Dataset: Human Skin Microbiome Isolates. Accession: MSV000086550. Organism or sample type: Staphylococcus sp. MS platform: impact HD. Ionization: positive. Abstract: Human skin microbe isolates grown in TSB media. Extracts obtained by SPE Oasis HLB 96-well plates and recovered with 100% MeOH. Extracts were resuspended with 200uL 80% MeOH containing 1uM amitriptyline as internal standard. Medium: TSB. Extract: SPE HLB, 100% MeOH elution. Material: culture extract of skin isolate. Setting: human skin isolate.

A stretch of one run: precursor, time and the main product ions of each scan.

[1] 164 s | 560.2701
560.2705:73 392.1748:85 316.1552:59 298.1425:44 246.0998:134 245.0977:999 217.1157:76 190.1029:40 170.0791:38 169.0753:375 141.0774:244 129.0757:45 120.0536:150 70.0302:95

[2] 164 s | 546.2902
376.1789:161 279.1206:207 261.1096:469 234.1146:169 233.1119:999 171.0542:144 155.0587:122 143.0931:152 136.0495:145 129.0759:172 127.0600:135 116.0428:139 110.0429:127 70.0302:217

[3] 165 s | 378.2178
365.2072:179 337.2143:299 304.6797:172 252.1204:160 244.1499:945 240.1568:170 226.1382:172 183.1291:396 155.0583:593 147.0890:219 129.0756:239 127.0599:210 120.0534:999 70.0303:281

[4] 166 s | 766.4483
766.4486:999 764.4333:227 635.3499:169 565.3161:82 564.3116:241 536.3171:88 465.2429:98 399.2534:364 268.1515:149 197.1091:231 171.0552:103 169.1122:169 155.0581:97 129.0758:485

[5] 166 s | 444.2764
245.1699:102 201.0871:104 200.0838:999 197.1080:132 196.1250:92 183.0559:493 172.0858:147 166.0280:264 155.0579:130 129.0757:215 120.0535:131 110.0430:180 89.0393:297 86.0648:329

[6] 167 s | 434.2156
434.2157:142 355.1527:92 337.1407:93 264.1277:207 263.1246:999 251.1340:123 226.1022:120 176.0975:107 166.0389:105 129.0757:519 120.0534:144 110.0425:504 84.0481:142 70.0304:224

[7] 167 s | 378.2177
365.2087:150 337.2124:339 304.6806:153 252.1202:169 244.1497:814 226.1382:168 183.1285:331 155.0582:576 147.0891:186 129.0765:323 127.0592:122 120.0532:999 84.0480:158 70.0303:217

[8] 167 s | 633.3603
358.2068:231 357.2045:999 260.1464:328 249.1445:214 211.1261:598 184.1318:120 183.1290:987 171.0542:153 147.0525:634 136.0506:204 130.0238:135 129.0758:158 86.0643:131 70.0299:162

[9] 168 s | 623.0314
623.0319:923 558.0152:337 541.0073:110 540.0038:999 477.9851:359 475.9903:198 455.9825:178 415.9657:122 413.9709:131 393.9629:207 351.9512:79 331.9449:109 289.9301:71 244.1137:80

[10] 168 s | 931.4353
931.4412:999 929.4641:442 928.4564:404 774.3591:596 773.8587:851 286.1298:367 260.1097:387 244.1149:355 230.0967:417 212.0847:669 189.0666:540 171.0548:699 155.0575:448 129.0755:413

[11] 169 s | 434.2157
434.2159:138 355.1535:96 264.1282:168 263.1249:999 251.1346:150 226.1021:131 207.1308:92 176.0971:132 166.0389:119 129.0761:535 120.0533:169 110.0426:534 84.0486:129 70.0306:248

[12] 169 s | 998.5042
998.5031:999 981.4790:59 867.4536:45 866.4488:103 767.3806:41 711.3578:66 710.3562:179 682.3613:39 631.3307:45 630.3281:133 597.2697:92 498.2729:41 342.1747:46 229.0841:46

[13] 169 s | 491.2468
264.1281:201 263.1246:999 245.1127:204 233.1121:244 227.0857:106 211.1256:237 201.1045:166 183.1290:293 169.1116:185 136.0502:260 129.0758:120 120.0530:138 116.0429:296 70.0303:355

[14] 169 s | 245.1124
245.1128:84 217.1155:86 172.0902:203 155.0535:66 154.0501:999 153.0417:135 148.0515:44 131.0229:43 126.0522:43 121.0561:42 120.0533:548 103.0241:73 98.0296:68 70.0302:165

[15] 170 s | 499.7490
467.2259:120 369.1711:258 351.1547:149 240.1182:324 229.0839:301 201.0873:236 157.0751:127 153.0780:117 133.0348:999 129.0760:443 120.0535:175 86.0644:222 84.0481:140 72.0462:107

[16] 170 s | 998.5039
998.5032:999 981.4794:72 867.4559:53 866.4489:124 711.3597:73 710.3563:212 682.3616:57 631.3341:62 630.3287:147 597.2701:103 521.2701:55 498.2708:57 342.1754:64 229.0838:86

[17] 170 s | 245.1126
245.1126:85 217.1156:76 172.0903:179 155.0532:54 154.0501:999 153.0421:87 148.0522:34 137.0450:31 125.0438:32 121.0570:35 120.0536:501 103.0242:64 98.0294:76 70.0306:128

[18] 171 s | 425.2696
310.2002:175 217.1148:99 215.1212:163 212.1282:128 211.1259:999 197.1093:495 183.1284:845 170.1144:101 169.1115:841 155.0580:138 129.0761:95 116.0424:248 86.0644:122 70.0301:257

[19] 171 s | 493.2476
263.1237:495 229.1376:999 227.0860:415 226.1388:328 211.1258:213 197.1085:315 183.1286:351 169.1126:580 136.0505:523 129.0764:438 120.0532:281 116.0427:887 84.0486:221 70.0305:486

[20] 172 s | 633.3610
633.3604:732 521.2769:177 520.2736:417 452.2816:223 339.1927:554 324.2175:153 310.1283:523 293.1015:617 292.1172:717 247.0927:167 242.1342:217 211.1262:999 183.1287:920 86.0642:201

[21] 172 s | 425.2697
310.2007:193 215.1220:186 212.1287:195 211.1264:999 197.1088:546 184.1333:168 183.1282:859 169.1116:964 155.0587:170 129.0754:280 120.0533:241 116.0426:231 86.0642:177 70.0300:375

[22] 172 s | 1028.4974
1028.4956:836 738.3892:94 737.3859:280 714.3502:340 713.3474:876 624.2980:90 527.2430:96 503.2524:259 502.2472:999 422.2332:239 394.2367:92 309.1462:86 212.0849:354 211.1259:82

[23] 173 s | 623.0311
623.0315:920 558.0148:323 541.0071:100 540.0039:999 477.9855:391 475.9889:210 457.9800:68 455.9825:183 415.9662:126 413.9697:152 393.9633:222 351.9515:88 331.9433:108 289.9316:62

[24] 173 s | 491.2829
245.1141:26 244.1137:55 236.1304:30 235.1277:162 230.1412:167 229.1379:999 227.0859:26 183.1289:35 147.0523:29 137.0536:48 136.0502:439 129.0762:38 116.0425:23 70.0303:154

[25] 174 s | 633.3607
633.3596:664 520.2733:434 452.2807:195 339.1930:596 324.2172:162 310.1285:451 293.1013:664 292.1170:745 247.0916:156 242.1343:160 211.1256:999 183.1287:834 86.0640:276 70.0304:179

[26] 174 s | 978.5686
978.5672:999 736.4421:106 735.4423:308 707.4481:55 622.3558:59 553.3349:46 539.3176:144 523.2847:47 441.2479:47 440.2447:244 426.2292:66 245.1174:48 244.1142:388 189.0673:50

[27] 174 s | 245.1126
245.1131:116 217.1159:90 172.0904:195 155.0530:57 154.0503:999 153.0425:135 131.0227:35 126.0514:40 121.0575:63 120.0532:998 111.9985:28 103.0244:110 98.0297:261 70.0303:143

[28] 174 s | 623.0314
623.0325:961 558.0144:324 541.0058:91 540.0043:999 477.9850:367 475.9902:179 457.9783:60 455.9828:213 415.9659:125 413.9695:120 393.9637:204 351.9509:90 331.9440:101 290.9141:51

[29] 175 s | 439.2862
327.2002:145 326.1969:670 230.1414:158 229.1382:999 211.1256:130 195.0934:45 184.1311:33 183.1285:220 169.1118:35 129.0760:34 126.0284:87 98.0297:82 86.0641:105 70.0303:202

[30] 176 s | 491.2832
245.1127:999 240.1187:200 229.1382:863 227.0857:374 226.1376:412 217.1169:334 197.1096:184 169.1115:498 136.0499:763 129.0758:702 120.0534:436 116.0425:839 84.0483:374 70.0303:572

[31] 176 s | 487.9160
389.1776:230 245.1128:518 240.1181:182 229.1378:311 227.0857:481 226.1376:411 217.1158:220 169.1117:470 136.0500:320 129.0757:504 120.0535:211 116.0426:999 84.0483:267 70.0302:285

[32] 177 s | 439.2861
327.1996:127 326.1970:599 230.1410:148 229.1381:999 211.1260:130 195.0928:42 184.1324:28 183.1284:218 169.1112:27 129.0760:26 126.0280:99 98.0297:96 86.0643:102 70.0302:211

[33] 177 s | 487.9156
428.2548:179 389.1786:192 245.1126:248 227.0864:472 226.1383:379 217.1159:206 197.1092:202 169.1119:558 136.0499:285 129.0759:535 120.0533:239 116.0427:999 84.0482:276 70.0302:300

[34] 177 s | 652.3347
652.3343:196 539.2466:45 443.1953:42 442.1911:119 374.1987:147 280.1241:177 279.1208:999 261.1087:96 233.1123:115 212.1283:58 211.1260:370 183.1286:245 136.0503:194 70.0303:74

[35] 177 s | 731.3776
731.3796:999 389.1773:446 326.1617:303 244.1132:305 240.1180:417 227.0855:637 226.1380:320 189.0669:438 186.1043:390 171.0553:442 155.0595:407 129.0761:654 116.0427:478 70.0307:295

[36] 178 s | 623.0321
623.0314:988 558.0147:330 541.0048:89 540.0038:999 477.9853:383 475.9891:219 457.9765:70 455.9828:193 415.9661:136 413.9707:138 393.9645:226 351.9520:92 331.9440:131 289.9315:58

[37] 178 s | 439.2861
327.2005:134 326.1969:617 272.1222:41 230.1413:151 229.1381:999 212.1287:29 211.1259:163 195.0925:38 184.1316:34 183.1290:299 126.0281:96 98.0296:89 86.0641:137 70.0303:246

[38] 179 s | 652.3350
652.3345:192 442.1923:118 375.2022:44 374.1988:127 280.1237:178 279.1211:999 261.1102:98 233.1123:149 212.1288:52 211.1262:351 183.1288:243 136.0503:223 86.0642:40 70.0300:103

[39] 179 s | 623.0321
623.0319:927 558.0152:335 541.0078:91 540.0041:999 477.9856:359 475.9897:216 457.9819:48 455.9832:187 415.9663:145 413.9703:130 393.9632:211 351.9507:79 331.9436:102 289.9313:60

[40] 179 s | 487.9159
263.1251:357 240.1174:210 227.0861:387 226.1381:441 217.1159:205 197.1101:279 169.1118:406 136.0509:401 129.0756:754 120.0530:431 116.0423:999 84.0481:451 84.0120:176 70.0306:346

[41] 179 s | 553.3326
327.2010:214 326.1968:999 230.1418:118 229.1381:924 228.1167:78 200.1197:242 195.0943:57 183.0932:47 155.0948:49 129.0757:62 120.0537:59 110.0424:47 86.0644:53 70.0300:68

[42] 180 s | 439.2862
327.2001:75 326.1969:345 324.2173:102 230.1418:102 229.1378:675 212.1293:128 211.1260:891 184.1318:156 183.1287:999 126.0280:75 116.0427:169 98.0297:61 86.0643:130 70.0301:221

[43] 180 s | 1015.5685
1015.5676:999 1013.5333:37 1012.5301:46 772.4062:72 755.4408:38 640.3649:45 609.3787:69 608.3770:239 365.2089:81 337.2134:78 244.1499:43 189.0677:44 171.0564:36 155.0585:42

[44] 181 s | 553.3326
327.2005:212 326.1971:999 230.1413:114 229.1375:839 228.1173:73 211.1270:49 200.1201:234 195.0936:55 171.0539:52 155.0957:82 129.0760:103 120.0524:52 86.0642:76 70.0299:83

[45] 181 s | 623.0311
623.0320:997 558.0159:324 541.0074:113 540.0038:999 477.9857:407 475.9891:223 457.9795:58 455.9826:179 415.9661:139 413.9712:129 393.9632:223 351.9518:98 331.9444:104 289.9315:70

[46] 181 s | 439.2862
439.2853:38 326.1968:151 324.2175:87 230.1411:58 229.1380:386 212.1293:123 211.1262:821 184.1320:145 183.1288:999 126.0284:46 116.0426:188 98.0296:58 86.0643:149 70.0302:209

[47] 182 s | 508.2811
365.2098:180 337.2140:280 261.1090:124 249.1451:131 244.1506:326 233.1119:122 230.1412:211 229.1381:999 217.1162:253 183.1286:168 155.0584:134 136.0503:467 120.0534:110 70.0303:155

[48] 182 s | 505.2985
365.2106:82 337.2138:197 252.1193:84 249.1447:129 244.1503:214 233.1132:79 230.1412:157 229.1383:999 217.1161:165 183.1283:202 155.0579:200 136.0501:530 120.0537:91 70.0303:231

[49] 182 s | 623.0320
623.0320:940 558.0148:325 541.0059:89 540.0039:999 477.9852:387 475.9894:212 455.9828:176 415.9670:137 413.9705:145 393.9636:219 351.9499:83 331.9448:112 289.9305:68 110.0424:75

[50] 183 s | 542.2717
405.1729:115 326.1608:119 314.1969:140 264.1284:189 263.1250:999 226.1380:155 217.1165:142 206.0988:128 197.1093:146 169.1117:328 136.0504:180 129.0760:143 120.0532:148 70.0304:240

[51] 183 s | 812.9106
812.9125:897 780.9106:78 682.3459:103 681.8454:98 588.3028:85 405.1735:88 341.1731:75 326.1625:103 264.1289:165 263.1251:999 197.1101:79 169.1124:97 166.0644:140 129.0760:89

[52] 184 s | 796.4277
521.2759:342 520.2736:999 339.1930:561 310.1282:433 293.1014:448 292.1178:385 277.1438:141 249.1447:147 211.1266:284 183.1289:367 171.0545:164 155.0582:131 136.0507:178 70.0301:130

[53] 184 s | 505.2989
337.2124:266 244.1496:293 229.1388:999 217.1159:261 211.0894:283 183.1281:380 156.1152:259 155.0582:549 136.0505:866 129.0757:365 127.0597:227 120.0531:382 86.0640:265 70.0304:311

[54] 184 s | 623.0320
623.0316:931 558.0155:327 541.0057:95 540.0038:999 477.9847:387 475.9902:249 457.9779:67 455.9831:191 415.9667:146 413.9702:144 393.9635:232 351.9514:90 331.9446:115 289.9312:66

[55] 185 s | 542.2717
405.1725:119 326.1612:120 264.1286:188 263.1248:999 226.1384:156 217.1163:125 197.1098:142 169.1120:320 166.0645:109 136.0504:197 129.0760:163 120.0531:128 84.0485:115 70.0302:204

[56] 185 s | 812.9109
812.9108:781 682.3478:88 681.8453:96 405.1749:102 326.1607:129 264.1278:170 263.1250:999 229.1385:113 209.0741:101 169.1116:102 166.0646:149 129.0760:94 120.0526:87 70.0301:100

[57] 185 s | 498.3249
367.2260:59 339.2304:74 268.1512:315 240.1541:179 211.1259:60 183.1293:109 156.0623:111 155.0583:999 136.0501:95 129.0768:57 127.0603:484 120.0524:62 86.0645:114 70.0305:82

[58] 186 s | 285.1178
285.1172:999 170.0389:48 148.0633:55 131.0414:67 130.0401:121 110.0419:65 84.0493:56

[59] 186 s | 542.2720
341.1727:102 326.1610:145 264.1279:177 263.1246:999 226.1374:188 217.1159:108 197.1088:179 169.1116:353 166.0636:118 136.0508:188 129.0761:202 120.0536:143 84.0484:141 70.0303:253

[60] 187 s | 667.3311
373.1779:309 263.1234:351 245.1132:721 233.0786:519 227.0863:999 226.1377:492 226.1016:682 217.1156:762 185.0712:498 183.1284:269 136.0506:273 129.0761:306 120.0526:294 116.0428:714
